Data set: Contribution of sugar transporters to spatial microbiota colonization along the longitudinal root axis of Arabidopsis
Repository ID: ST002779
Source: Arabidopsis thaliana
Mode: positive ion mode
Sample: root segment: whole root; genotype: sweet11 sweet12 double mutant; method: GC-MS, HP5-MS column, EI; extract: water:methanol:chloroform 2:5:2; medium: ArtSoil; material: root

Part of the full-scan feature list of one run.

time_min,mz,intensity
23.92,171.1,1.6e4
23.92,259.2,1.5e4
23.92,261.2,1.5e4
23.92,185.1,1.5e4
23.92,162.1,1.4e4
23.92,187.1,1.4e4
23.92,158.1,1.4e4
23.92,106.1,1.4e4
23.92,108.1,1.4e4
23.92,247.2,1.4e4
23.92,125.1,1.4e4
23.92,354.3,1.3e4
23.92,368.3,1.1e4
23.92,169.1,1.1e4
23.92,228.2,1.1e4
23.92,273.2,1.1e4
23.92,136.1,1.0e4
23.92,302.3,1.0e4
23.92,94.1,1.0e4
23.92,227.2,9.8e3
23.92,118.1,9.4e3
23.92,241.2,9.3e3
23.92,115.0,9.2e3
23.92,235.2,8.9e3
23.92,288.3,8.9e3
23.92,231.2,8.7e3
23.92,395.4,7.9e3
23.92,193.1,7.7e3
23.92,181.1,7.7e3
23.92,172.1,7.4e3
23.92,196.1,6.8e3
23.92,186.1,5.6e3
23.92,142.1,5.2e3
23.92,484.4,5.2e3
23.92,289.2,5.0e3
23.92,339.3,4.7e3
23.92,342.2,4.4e3
23.92,153.1,4.1e3
23.92,80.1,4.0e3
23.92,485.4,3.8e3
